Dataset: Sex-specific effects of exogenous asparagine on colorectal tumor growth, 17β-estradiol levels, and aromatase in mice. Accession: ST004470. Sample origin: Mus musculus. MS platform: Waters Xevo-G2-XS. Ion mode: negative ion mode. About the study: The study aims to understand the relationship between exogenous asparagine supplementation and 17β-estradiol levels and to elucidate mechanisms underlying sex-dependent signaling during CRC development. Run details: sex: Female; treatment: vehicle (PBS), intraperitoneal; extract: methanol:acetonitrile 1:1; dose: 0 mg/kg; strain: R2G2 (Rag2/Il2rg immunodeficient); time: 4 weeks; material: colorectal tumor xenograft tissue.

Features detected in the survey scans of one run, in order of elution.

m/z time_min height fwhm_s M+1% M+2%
700.498 3.09 1.3e3 12 - -
435.256 3.09 1.1e3 3 - -
452.276 3.10 6.3e3 3 23 -
1085.671 3.10 9.6e2 2 - -
528.306 3.11 5.5e3 3 32 -
758.494 3.11 3.3e3 9 50 -
931.606 3.11 1.6e3 2 - -
791.542 3.11 1.4e3 4 - -
821.551 3.11 1.1e3 5 - -
847.533 3.11 1.1e3 4 - -
1085.679 3.11 9.8e2 3 - -
1061.675 3.11 2.9e3 3 54 -
450.259 3.11 2.8e3 3 27 -
831.498 3.11 2.1e3 3 - -
408.249 3.11 2.0e3 3 - -
849.549 3.11 9.5e2 7 57 -
255.229 3.12 7.2e3 4 20 -
1059.657 3.12 2.4e3 3 57 -
1075.685 3.12 1.2e3 3 55 -
435.249 3.12 1.1e3 5 - -
299.257 3.12 9.6e2 4 - -
540.568 3.12 5.6e3 2 - -
1049.675 3.12 3.2e3 2 51 -
148.041 3.12 2.9e3 4 - -
530.299 3.12 2.9e3 3 30 37
409.233 3.12 2.3e3 3 23 -
1019.608 3.12 2.0e3 3 55 -
557.324 3.12 1.6e3 5 - -
296.096 3.12 1.2e3 4 - -
732.481 3.12 1.0e3 3 - -
584.347 3.12 9.8e2 3 - -
774.526 3.12 9.7e2 15 - -
1035.661 3.13 7.8e3 2 61 19
995.607 3.13 2.7e3 3 52 50
702.512 3.13 1.6e3 15 - -
554.585 3.13 1.4e3 1 - -
461.245 3.13 1.0e3 3 57 -
923.504 3.13 3.7e3 3 54 46
142.049 3.13 2.7e3 4 - -
925.520 3.13 2.3e3 3 47 -
